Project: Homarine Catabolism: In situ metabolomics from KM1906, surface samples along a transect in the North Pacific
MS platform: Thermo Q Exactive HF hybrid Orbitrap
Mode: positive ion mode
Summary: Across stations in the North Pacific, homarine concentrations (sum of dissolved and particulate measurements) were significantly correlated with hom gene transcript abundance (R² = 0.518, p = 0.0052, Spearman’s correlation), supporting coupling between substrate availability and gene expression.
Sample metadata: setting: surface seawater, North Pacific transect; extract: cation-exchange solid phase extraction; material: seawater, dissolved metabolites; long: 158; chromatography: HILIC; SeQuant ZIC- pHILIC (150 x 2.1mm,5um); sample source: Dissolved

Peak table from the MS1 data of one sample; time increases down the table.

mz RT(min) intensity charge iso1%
165.924 8.21 3.8e4 - -
158.081 8.21 3.1e4 - -
355.934 8.21 2.3e4 - -
140.871 8.21 1.7e4 - -
191.053 8.22 6.0e4 - -
175.108 8.22 5.9e4 - -
167.922 8.22 4.2e4 - -
399.109 8.22 3.9e4 - -
142.869 8.22 2.2e4 - -
456.883 8.22 2.1e4 - -
261.144 8.22 1.8e4 - -
314.147 8.22 1.7e4 - -
493.328 8.22 1.6e4 - -
112.051 8.24 4.7e4 - -
164.045 8.24 3.6e4 - -
229.031 8.24 2.6e4 - -
439.891 8.24 2.2e4 - -
262.144 8.24 2.1e4 - -
165.139 8.24 1.6e4 - -
182.048 8.25 3.2e4 - -
422.845 8.27 2.0e4 - -
226.211 8.27 1.5e4 - -
164.971 8.29 1.7e4 - -
121.101 8.29 1.7e4 - -
208.170 8.29 1.4e4 - -
105.070 8.30 1.6e4 - -
324.217 8.30 1.5e4 - -
185.092 8.32 2.7e4 - -
340.348 8.32 2.4e4 - -
172.133 8.32 1.6e4 - -
216.159 8.32 1.5e4 - -
183.149 8.33 1.5e4 - -
227.292 8.35 2.3e4 - -
109.065 8.35 2.0e4 - -
416.373 8.35 1.8e4 - -
222.112 8.36 6.7e4 - -
335.986 8.36 3.9e4 - -
85.051 8.36 1.8e4 - -
258.117 8.38 4.6e4 - -
113.033 8.38 2.4e4 - -
170.118 8.38 1.8e4 - -
251.985 8.38 1.6e4 - -
127.112 8.38 1.5e4 - -
90.055 8.38 1.5e4 - -
107.050 8.39 6.5e4 - -
130.123 8.39 1.7e4 - -
284.295 8.39 1.5e4 - -
156.051 8.41 5.4e4 - -
114.055 8.41 2.3e4 - -
199.127 8.41 2.2e4 - -
243.055 8.41 1.9e4 - -
98.090 8.41 1.8e4 - -
136.112 8.41 1.5e4 - -
152.057 8.42 6.5e4 - -
189.066 8.42 2.8e4 - -
331.083 8.42 2.5e4 - -
164.092 8.42 2.5e4 - -
152.128 8.42 1.7e4 - -
138.028 8.44 6.0e4 - -
199.018 8.44 2.8e4 - -
180.982 8.44 1.6e4 - -
179.064 8.44 1.6e4 - -
355.934 8.44 1.5e4 - -
156.038 8.46 2.2e4 - -
228.143 8.46 2.2e4 - -
174.039 8.46 2.2e4 - -
475.893 8.46 1.7e4 - -
294.076 8.46 1.6e4 - -
105.069 8.47 2.0e4 - -
151.097 8.47 1.8e4 - -
140.054 8.47 1.8e4 - -
169.086 8.47 1.5e4 - -
93.070 8.47 1.5e4 - -
162.059 8.49 5.1e4 - -
141.038 8.49 4.0e4 - -
276.128 8.49 3.5e4 - -
128.107 8.49 2.2e4 - -
314.147 8.49 1.7e4 - -
262.144 8.49 1.6e4 - -
226.211 8.49 1.6e4 - -
193.010 8.50 5.6e4 - -
218.063 8.50 4.7e4 - -
236.149 8.50 3.9e4 - -
176.039 8.50 2.5e4 - -
111.081 8.50 2.2e4 - -
227.212 8.50 1.6e4 - -
445.165 8.52 2.3e4 - -
144.063 8.52 2.3e4 - -
230.048 8.52 2.1e4 - -
136.076 8.52 1.9e4 - -
136.112 8.52 1.8e4 - -
106.066 8.53 1.6e4 - -
115.087 8.53 1.6e4 - -
227.297 8.53 1.6e4 - -
142.080 8.55 2.6e4 - -
102.067 8.55 1.7e4 - -
105.068 8.55 1.6e4 - -
150.128 8.55 1.5e4 - -
165.058 8.56 4.0e4 - -
185.076 8.56 2.1e4 - -
98.090 8.56 1.9e4 - -
216.107 8.56 1.8e4 - -
95.019 8.56 1.5e4 - -
129.102 8.58 2.3e4 - -
165.139 8.58 1.9e4 - -
196.081 8.58 1.9e4 - -
234.134 8.58 1.9e4 - -
136.039 8.58 1.8e4 - -
324.217 8.58 1.8e4 - -
129.066 8.58 1.6e4 - -
313.176 8.58 1.6e4 - -
134.096 8.58 1.5e4 - -
212.074 8.59 6.1e4 - -
98.061 8.59 1.9e4 - -
120.066 8.61 2.6e4 - -
199.127 8.61 2.0e4 - -
161.100 8.61 2.0e4 - -
147.047 8.61 1.8e4 - -
155.118 8.61 1.7e4 - -
166.975 8.63 1.9e4 - -
89.060 8.63 1.7e4 - -
204.114 8.64 3.0e4 - -
179.045 8.64 2.3e4 - -
185.117 8.64 1.9e4 - -
422.870 8.64 1.4e4 - -
180.102 8.66 4.2e4 - -
166.086 8.66 2.6e4 - -
343.154 8.66 1.9e4 - -
173.092 8.66 1.8e4 - -
390.965 8.66 1.8e4 - -
138.091 8.66 1.6e4 - -
479.865 8.67 1.8e4 - -
117.066 8.67 1.5e4 - -
170.100 8.69 4.8e4 - -
158.096 8.69 1.8e4 - -
108.045 8.69 1.5e4 - -
242.222 8.69 1.5e4 - -
79.125 8.70 2.4e4 - -
235.081 8.75 6.0e4 - -
127.050 8.75 4.7e4 - -
143.082 8.75 4.7e4 - -
227.086 8.75 2.1e4 - -
213.094 8.75 1.8e4 - -
142.996 8.75 1.7e4 - -
115.050 8.75 1.6e4 - -
84.081 8.76 2.6e4 - -
230.085 8.76 2.2e4 - -
212.165 8.76 2.1e4 - -
209.013 8.76 1.8e4 - -
170.154 8.76 1.7e4 - -
319.055 8.76 1.6e4 - -
188.948 8.78 1.8e4 - -
78.956 8.78 1.8e4 - -
280.900 8.78 1.7e4 - -
473.897 8.78 1.6e4 - -
318.939 8.80 2.0e4 - -
438.829 8.80 1.9e4 - -
138.091 8.81 1.4e4 - -
180.984 8.83 6.0e4 - -
144.928 8.83 3.9e4 - -
316.188 8.83 3.3e4 - -
378.863 8.83 2.7e4 - -
322.910 8.83 2.4e4 - -
430.024 8.83 2.1e4 - -
137.984 8.83 2.1e4 - -
161.092 8.83 1.8e4 - -
210.930 8.83 1.8e4 - -
252.144 8.83 1.6e4 - -
352.909 8.84 2.5e4 - -
396.395 8.84 2.0e4 - -
402.885 8.84 2.0e4 - -
147.080 8.84 1.8e4 - -
87.064 8.84 1.8e4 - -
218.936 8.86 7.2e4 - -
250.051 8.86 5.7e4 - -
240.918 8.86 3.1e4 - -
198.128 8.86 1.7e4 - -
141.955 8.86 1.7e4 - -
153.128 8.86 1.7e4 - -
371.327 8.86 1.6e4 - -
200.071 8.87 6.0e4 - -
300.885 8.87 3.7e4 - -
224.128 8.87 3.7e4 - -
229.082 8.87 3.6e4 - -
338.870 8.87 3.0e4 - -
194.103 8.87 2.6e4 - -
256.059 8.87 2.6e4 - -
397.916 8.87 2.0e4 - -
243.055 8.87 1.9e4 - -
127.112 8.87 1.7e4 - -
136.112 8.87 1.7e4 - -
319.055 8.87 1.7e4 - -
228.123 8.87 1.6e4 - -
183.965 8.89 6.0e4 - -
212.033 8.89 3.6e4 - -
416.847 8.89 3.3e4 - -
234.918 8.89 2.4e4 - -
188.027 8.89 1.7e4 - -
168.946 8.90 3.0e4 - -
279.903 8.90 2.2e4 - -
266.100 8.90 2.1e4 - -
130.123 8.90 1.7e4 - -
156.102 8.90 1.4e4 - -
356.881 8.92 7.3e4 1 23
100.040 8.92 4.0e4 - -
235.042 8.92 2.2e4 - -
294.973 8.92 1.6e4 - -
179.064 8.94 2.0e4 - -
222.950 8.94 1.7e4 - -
105.070 8.94 1.5e4 - -
218.211 8.94 1.5e4 - -
680.480 8.95 1.9e4 - -
151.097 8.95 1.8e4 - -
168.066 8.95 1.7e4 - -
195.000 8.97 3.0e4 - -
261.144 9.00 2.1e4 - -
152.128 9.00 1.9e4 - -
140.082 9.00 1.8e4 - -
213.060 9.01 4.2e4 - -
113.060 9.01 2.9e4 - -
336.862 9.01 1.6e4 - -
106.066 9.01 1.5e4 - -
71.050 9.01 1.5e4 - -
232.061 9.03 2.4e4 - -
402.885 9.03 1.8e4 - -
227.201 9.03 1.7e4 - -
349.994 9.04 5.7e4 - -
186.953 9.04 3.8e4 - -
183.102 9.04 2.3e4 - -
332.186 9.04 1.7e4 - -
190.050 9.06 6.2e4 - -
382.130 9.06 3.2e4 - -
102.067 9.06 1.9e4 - -
369.135 9.06 1.7e4 - -
154.086 9.06 1.6e4 - -
418.153 9.07 4.2e4 - -
120.096 9.07 3.5e4 - -
77.039 9.09 3.6e4 - -
205.993 9.09 2.7e4 - -
125.119 9.09 2.5e4 - -
148.039 9.09 2.2e4 - -
71.069 9.09 1.5e4 - -
195.121 9.11 3.9e4 - -
127.087 9.11 2.7e4 - -
366.051 9.11 2.5e4 - -
78.113 9.11 2.3e4 - -
456.883 9.11 2.2e4 - -
289.176 9.11 1.9e4 - -
193.134 9.11 1.9e4 - -
211.108 9.11 1.9e4 - -
378.906 9.11 1.7e4 - -
262.144 9.11 1.6e4 - -
256.821 9.12 2.8e4 - -
324.217 9.12 1.5e4 - -
117.114 9.12 1.5e4 - -
244.118 9.14 5.5e4 - -
75.097 9.14 1.9e4 - -
120.102 9.15 4.0e4 - -
718.023 9.15 3.5e4 - -
184.061 9.15 2.8e4 - -
198.113 9.15 1.8e4 - -
263.952 9.15 1.7e4 - -
196.081 9.15 1.6e4 - -
198.011 9.17 2.6e4 - -
717.062 9.17 2.4e4 - -
722.978 9.17 2.1e4 - -
720.981 9.17 1.7e4 - -
152.057 9.17 1.6e4 - -
282.030 9.17 1.5e4 - -
226.107 9.18 3.7e4 - -
146.081 9.18 2.7e4 - -
520.356 9.18 2.6e4 - -
724.975 9.18 2.4e4 - -
372.089 9.18 2.1e4 - -
111.117 9.18 1.5e4 - -
257.153 9.20 6.2e4 - -
715.065 9.20 4.2e4 - -
716.026 9.20 3.2e4 - -
135.055 9.20 3.2e4 - -
167.079 9.20 2.3e4 - -
147.076 9.20 2.2e4 - -
154.086 9.20 2.1e4 - -
220.030 9.20 2.0e4 - -
709.073 9.20 1.8e4 - -
165.055 9.20 1.6e4 - -
182.081 9.21 5.9e4 - -
713.068 9.21 4.3e4 - -
201.092 9.21 3.4e4 - -
711.071 9.21 3.3e4 - -
145.097 9.21 2.8e4 - -
211.097 9.21 2.8e4 - -
720.020 9.21 2.6e4 - -
258.818 9.21 1.6e4 - -
390.964 9.21 1.6e4 - -
159.065 9.21 1.6e4 - -
351.991 9.23 4.2e4 - -
124.040 9.23 3.4e4 - -
156.984 9.23 2.7e4 - -
124.112 9.23 2.7e4 - -
136.076 9.23 2.7e4 - -
314.147 9.23 2.1e4 - -
202.144 9.23 1.7e4 - -
230.175 9.23 1.7e4 - -
262.144 9.23 1.4e4 - -
409.950 9.24 2.6e4 - -
141.983 9.24 1.7e4 - -
199.127 9.24 1.7e4 - -
278.212 9.24 1.5e4 - -
104.024 9.26 1.9e4 - -
416.373 9.26 1.8e4 - -
416.216 9.26 1.6e4 - -
129.077 9.26 1.6e4 - -
244.061 9.28 2.0e4 - -
366.373 9.28 1.6e4 - -
68.050 9.28 1.6e4 - -
254.824 9.29 2.3e4 - -
396.395 9.29 2.0e4 - -
136.112 9.29 1.8e4 - -
284.295 9.29 1.7e4 - -
155.118 9.29 1.6e4 - -
147.080 9.29 1.6e4 - -
547.915 9.29 1.5e4 - -
214.943 9.29 1.5e4 - -
138.907 9.31 5.9e4 - -
148.035 9.31 5.4e4 - -
121.975 9.31 3.7e4 - -
516.805 9.31 2.0e4 - -
198.113 9.31 1.9e4 - -
130.065 9.31 1.8e4 - -
164.971 9.32 1.8e4 - -
221.938 9.32 1.6e4 - -
219.941 9.32 1.5e4 - -
123.056 9.34 4.9e4 - -
107.061 9.34 4.3e4 - -
159.022 9.34 4.0e4 - -
140.904 9.34 3.4e4 - -
106.066 9.34 2.9e4 - -
73.040 9.34 2.3e4 - -
120.081 9.34 2.2e4 - -
134.097 9.34 2.2e4 - -
136.062 9.34 2.0e4 - -
98.061 9.34 2.0e4 - -
108.045 9.34 1.8e4 - -
97.040 9.35 6.4e4 - -
120.056 9.35 6.0e4 - -
152.071 9.35 5.9e4 - -
137.057 9.35 4.7e4 - -
69.045 9.35 4.6e4 - -
198.862 9.35 4.1e4 - -
96.922 9.35 3.9e4 - -
113.046 9.35 3.3e4 - -
144.081 9.35 2.4e4 - -
84.081 9.35 2.3e4 - -
117.139 9.35 1.8e4 - -
105.070 9.35 1.8e4 - -
135.067 9.35 1.7e4 - -
158.097 9.35 1.7e4 - -
98.097 9.37 6.5e4 - -
294.033 9.37 4.7e4 - -
208.935 9.37 4.0e4 - -
196.865 9.37 3.6e4 - -
458.847 9.37 3.2e4 - -
84.045 9.37 1.9e4 - -
106.053 9.37 1.7e4 - -
137.082 9.37 1.5e4 - -
115.050 9.38 2.8e4 - -
147.997 9.38 2.6e4 - -
369.135 9.38 2.2e4 - -
102.067 9.38 1.8e4 - -
169.086 9.38 1.6e4 - -
122.072 9.40 2.8e4 - -
285.200 9.40 1.8e4 - -
198.149 9.40 1.8e4 - -
416.374 9.40 1.4e4 - -
190.953 9.41 5.8e4 - -
140.143 9.41 2.1e4 - -
237.005 9.41 2.0e4 - -
71.050 9.41 1.9e4 - -
117.103 9.41 1.8e4 - -
276.895 9.43 3.9e4 - -
161.092 9.43 3.6e4 - -
407.953 9.43 2.7e4 - -
182.027 9.43 2.0e4 - -
133.061 9.43 1.5e4 - -
130.123 9.45 2.0e4 - -
127.050 9.45 1.8e4 - -
215.164 9.45 1.7e4 - -
336.862 9.48 2.3e4 - -
476.857 9.48 1.8e4 - -
202.144 9.48 1.7e4 - -
194.997 9.48 1.7e4 - -
87.064 9.48 1.7e4 - -
151.097 9.49 2.2e4 - -
355.935 9.49 2.1e4 - -
235.008 9.49 2.0e4 - -
414.839 9.49 1.9e4 - -
126.092 9.49 1.6e4 - -
126.074 9.49 1.5e4 - -
96.056 9.51 3.5e4 - -
133.105 9.52 2.9e4 - -
